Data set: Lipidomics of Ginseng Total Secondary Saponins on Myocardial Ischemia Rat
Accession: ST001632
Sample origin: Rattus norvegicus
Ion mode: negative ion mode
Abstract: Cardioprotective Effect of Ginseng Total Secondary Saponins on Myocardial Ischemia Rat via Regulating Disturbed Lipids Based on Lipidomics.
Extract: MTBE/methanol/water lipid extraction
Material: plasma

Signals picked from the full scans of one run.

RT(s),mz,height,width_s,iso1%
198,723.503,1.8e4,5,36
204,836.588,2.4e4,4,45
342,453.287,9.7e3,4,-
420,512.300,2.9e4,8,24
426,586.316,1.8e4,7,25
432,562.316,1.6e4,13,31
438,538.316,1.0e5,8,27
438,606.303,1.1e4,8,36
451,526.316,3.9e4,8,29
456,612.331,2.4e5,7,33
456,581.321,1.2e4,12,36
456,680.318,7.9e3,7,41
457,632.318,3.0e4,14,31
457,1155.667,1.0e4,8,68
459,564.331,8.9e5,5,25
459,554.302,7.5e3,7,-
460,1131.665,8.2e4,8,58
460,1083.666,6.0e4,8,59
460,504.310,1.8e4,11,35
461,1107.665,1.3e5,9,63
461,723.503,3.1e4,10,39
461,528.310,2.9e4,13,33
461,837.591,7.7e3,22,-
462,588.330,1.4e6,10,29
462,578.302,1.2e4,6,25
463,656.318,3.6e4,17,31
463,605.321,1.7e4,13,31
464,713.474,3.7e4,38,37
465,826.559,1.8e4,36,43
467,740.493,3.0e4,20,-
467,540.321,1.3e4,5,-
468,1059.666,1.9e4,11,53
471,814.561,3.2e4,5,54
471,552.331,9.7e3,10,30
473,853.578,1.5e4,19,-
474,614.347,2.6e4,8,32
475,741.497,1.2e4,20,-
477,608.318,5.2e4,27,30
477,540.316,7.8e3,15,-
479,557.321,2.6e4,25,32
480,820.517,1.0e4,9,66
480,1025.636,8.1e3,23,-
482,1103.653,3.3e4,13,58
482,1052.654,1.1e4,14,58
483,540.330,1.6e6,11,23
483,723.503,3.1e4,13,44
483,517.831,2.0e4,9,49
484,1085.680,1.8e4,11,54
485,1035.662,6.0e5,10,50
485,480.310,4.2e4,12,30
487,530.302,1.4e4,16,-
489,1061.681,3.8e4,13,61
489,947.612,1.9e4,7,49
490,590.347,5.9e4,7,34
490,714.478,1.5e4,23,-
490,827.563,8.8e3,22,-
493,614.347,1.1e4,8,34
494,540.322,1.2e4,5,-
496,853.578,1.5e4,35,-
499,583.337,2.3e4,12,39
499,506.326,1.7e4,15,35
499,826.559,1.6e4,23,-
499,741.497,1.2e4,35,-
500,566.346,1.1e6,10,28
500,1087.699,8.2e4,8,60
500,634.334,5.7e4,11,28
500,713.474,4.0e4,23,-
500,556.318,1.4e4,10,-
500,715.471,1.1e4,24,-
505,1047.703,1.2e4,8,57
506,526.352,3.7e4,7,25
508,524.337,7.4e3,9,-
509,616.363,1.5e4,7,27
517,554.347,2.2e5,7,29
517,622.335,1.3e4,9,28
517,1063.699,7.6e3,7,48
518,592.363,8.2e4,8,28
522,552.368,4.1e4,9,28
524,599.321,8.8e3,9,31
531,580.362,1.6e4,9,31
533,740.494,3.1e4,17,-
536,568.341,1.8e4,12,22
545,724.507,1.6e4,15,-
547,1159.716,2.8e4,11,-
548,568.361,2.6e6,11,27
548,508.341,9.0e4,11,26
548,723.503,3.9e4,15,-
549,1091.726,5.2e5,10,59
549,545.864,1.1e4,9,63
550,1160.719,1.5e4,13,44
551,1108.718,1.1e4,14,-
551,1081.699,8.4e3,14,-
552,636.350,7.0e4,28,29
553,585.352,3.5e4,27,33
553,480.310,3.2e4,9,-
553,1003.675,3.0e4,7,54
553,558.334,2.1e4,18,26
554,713.474,5.7e4,9,37
555,826.559,2.6e4,9,42
556,853.578,2.2e4,10,-
558,1117.746,8.3e3,8,61
560,594.378,1.3e5,8,32
560,662.366,7.8e3,8,38
570,554.384,1.8e4,7,33
574,473.284,1.2e4,8,28
577,582.379,7.1e4,14,32
577,864.614,7.7e3,5,59
586,607.474,1.3e4,5,39
588,723.503,9.8e4,8,44
588,610.419,1.0e4,7,24
589,836.588,5.2e4,8,48
589,713.474,4.3e4,12,40
589,826.559,3.5e4,10,41
589,677.498,8.0e3,7,37
590,740.493,7.0e4,14,38
590,853.578,4.4e4,12,44
601,712.397,1.1e4,5,45
602,681.297,8.1e3,4,-
604,596.394,4.3e4,8,34
610,622.410,1.3e4,7,22
613,853.578,4.5e4,9,-
613,837.591,1.8e4,7,-
614,713.474,6.0e4,9,42
614,723.503,4.8e4,5,43
614,826.559,4.6e4,7,46
616,465.305,1.1e5,7,35
620,712.397,3.2e4,5,51
620,758.403,2.1e4,5,50
620,775.393,1.6e4,4,-
620,748.374,1.1e4,7,52
621,776.414,9.6e4,8,44
621,766.385,4.2e4,7,56
621,793.404,2.3e4,5,44
621,540.272,2.3e4,5,36
621,524.277,7.7e3,7,-
622,730.408,2.5e4,7,49
622,582.415,1.1e4,7,40
623,1012.666,1.1e4,5,55
624,714.478,2.0e4,9,-
625,723.503,5.6e4,7,38
625,826.559,4.0e4,8,51
625,836.588,3.4e4,9,-
625,854.582,2.1e4,9,23
625,610.419,7.4e3,4,-
626,740.493,8.1e4,21,34
631,750.390,1.1e5,5,45
631,714.413,1.1e5,5,43
631,760.419,8.8e4,5,48
631,777.409,7.1e4,5,45
632,828.407,2.1e4,5,34
632,524.277,7.4e3,5,-
633,536.342,1.2e4,7,32
636,744.423,8.4e5,5,45
636,698.418,5.2e5,5,43
636,734.394,4.4e5,7,43
636,761.414,1.0e5,7,43
636,812.412,5.2e4,8,50
636,783.435,1.6e4,8,53
636,508.283,1.0e4,5,25
637,663.473,3.5e4,8,37
645,551.360,3.1e4,7,32
648,624.426,2.6e4,7,32
651,577.375,7.8e3,5,-
652,665.488,1.1e4,7,34
653,650.441,2.5e4,7,31
659,740.493,8.1e4,9,39
659,713.474,5.2e4,10,35
659,853.578,3.3e4,9,51
659,826.559,3.2e4,9,51
659,627.410,7.6e3,9,33
661,726.449,9.9e3,4,37
661,772.455,8.1e3,5,-
663,762.427,8.1e3,5,72
667,621.402,1.4e4,7,41
667,509.331,8.4e3,5,-
668,638.441,8.8e3,8,43
678,862.488,1.6e4,5,-
678,879.478,1.5e4,5,-
678,714.413,1.4e4,5,52
678,852.459,9.2e3,3,48
679,579.391,3.8e5,5,31
679,647.379,1.4e4,5,39
682,605.407,1.6e4,7,35
686,652.457,3.7e4,5,38
687,678.472,8.4e3,5,44
695,564.345,3.4e4,5,39
698,854.499,8.8e4,5,54
699,761.546,8.9e3,5,-
702,872.547,8.0e3,5,53
704,719.535,2.6e4,5,38
704,920.469,1.5e4,3,-
704,898.486,8.9e3,3,-
704,709.506,8.8e3,4,-
705,830.497,7.9e5,4,50
705,738.508,6.3e4,4,49
705,881.519,5.0e4,5,66
705,939.644,3.2e4,9,45
705,415.249,2.8e4,4,46
705,725.434,2.4e4,4,32
705,852.480,2.3e4,5,51
